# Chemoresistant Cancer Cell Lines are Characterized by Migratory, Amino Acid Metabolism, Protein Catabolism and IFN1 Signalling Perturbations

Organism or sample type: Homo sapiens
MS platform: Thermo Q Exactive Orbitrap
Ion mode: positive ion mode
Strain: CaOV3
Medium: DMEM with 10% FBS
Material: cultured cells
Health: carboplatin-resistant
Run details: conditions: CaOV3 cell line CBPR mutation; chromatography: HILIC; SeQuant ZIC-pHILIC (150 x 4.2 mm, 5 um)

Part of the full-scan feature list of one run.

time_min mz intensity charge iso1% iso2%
11.23 138.055 2.3e7 1 10 -
11.23 148.061 1.4e7 1 8 -
11.23 413.778 6.7e6 - - -
11.28 228.098 6.2e6 1 12 -
11.34 205.097 2.7e8 1 12 1
11.34 188.071 9.8e7 1 13 1
11.34 324.846 2.4e7 - - -
11.34 218.128 1.5e7 - - -
11.34 227.079 1.3e7 - - -
11.34 204.134 1.2e7 1 14 -
11.34 326.844 1.2e7 - - -
11.35 322.847 1.7e7 - - -
11.35 192.138 9.4e6 1 16 -
11.37 249.061 8.4e6 1 12 -
11.40 222.097 1.0e7 1 8 -
11.44 204.087 1.2e7 - - -
11.44 244.079 1.0e7 1 10 -
11.46 172.133 1.1e7 - - -
11.46 351.752 6.1e6 2 21 -
11.66 127.050 7.6e6 1 9 -
11.69 145.047 2.0e7 1 5 -
11.73 148.097 2.8e7 1 7 -
11.79 234.077 6.5e7 1 8 5
11.81 104.071 1.6e7 1 5 -
11.90 170.093 6.1e7 1 8 -
11.90 169.047 9.1e6 - - -
11.93 253.004 1.5e7 - - -
11.93 337.087 1.3e7 1 14 -
11.94 213.011 4.1e7 1 8 1
11.94 130.086 2.8e7 1 6 -
11.94 318.975 1.4e7 1 9 -
11.94 359.069 1.3e7 1 15 4
11.94 403.033 6.5e6 1 15 -
11.94 380.976 5.9e6 - - -
11.96 381.051 1.2e7 1 16 -
11.96 358.994 7.9e6 - - -
11.97 191.029 6.0e7 1 6 1
11.97 296.993 7.0e6 1 10 -
12.08 330.090 1.3e7 1 12 -
12.08 162.050 6.0e6 - - -
12.09 118.086 1.3e9 1 6 -
12.09 257.075 1.3e7 - - -
12.11 268.015 8.7e6 1 9 -
12.11 351.997 6.2e6 - - -
12.12 118.093 7.8e6 - - -
12.14 202.043 2.9e7 1 5 -
12.14 124.100 1.1e7 - - -
12.15 308.007 6.3e6 - - -
12.15 435.979 5.7e6 1 9 -
12.17 373.979 8.4e6 1 10 -
12.23 172.133 1.1e7 - - -
12.27 160.097 5.7e6 - - -
12.30 402.144 2.0e7 1 18 6
12.30 116.061 9.1e6 - - -
12.37 138.053 9.5e6 - - -
12.38 116.062 1.3e7 - - -
12.38 116.077 1.2e7 - - -
12.38 265.999 8.4e6 - - -
12.40 231.134 7.9e6 - - -
12.40 117.068 7.3e6 - - -
12.41 116.071 1.9e9 1 6 -
12.41 200.027 1.5e7 1 7 -
12.41 219.019 1.3e7 1 11 37
12.43 122.085 3.0e7 - - -
12.44 116.038 5.8e6 - - -
12.53 158.093 8.4e6 - - -
12.58 351.250 2.2e7 2 42 -
12.59 160.133 8.0e7 - - -
12.64 161.137 6.8e6 - - -
12.65 162.098 5.7e6 - - -
12.67 146.118 2.4e8 1 7 -
12.67 276.144 1.2e7 1 14 -
12.68 162.113 8.3e8 1 7 1
12.71 318.975 1.5e7 - - -
12.74 358.994 8.0e6 - - -
12.74 402.958 6.4e6 - - -
12.74 464.959 5.7e6 - - -
12.76 234.077 4.4e7 - - -
12.76 191.029 3.6e7 1 9 -
12.76 253.003 1.4e7 1 7 -
12.77 170.093 4.0e7 1 8 -
12.77 213.011 3.3e7 1 7 -
12.77 548.940 6.5e6 - - -
12.77 380.976 6.0e6 1 11 -
12.79 204.063 7.2e6 - - -
12.79 296.993 6.1e6 - - -
12.79 358.968 5.9e6 - - -
12.80 226.045 1.1e7 1 10 -
12.80 123.044 9.3e6 - - -
12.80 119.049 5.9e6 - - -
12.82 175.108 5.6e6 - - -
12.83 182.081 3.2e8 1 10 1
12.83 165.055 3.4e7 1 6 -
12.83 136.076 2.6e7 1 10 -
12.83 248.027 2.0e7 1 11 -
12.85 175.058 2.2e7 - - -
12.85 415.992 6.4e6 - - -
12.85 394.010 6.1e6 1 14 -
12.86 332.009 7.2e6 1 13 -
12.88 144.102 2.3e7 1 8 -
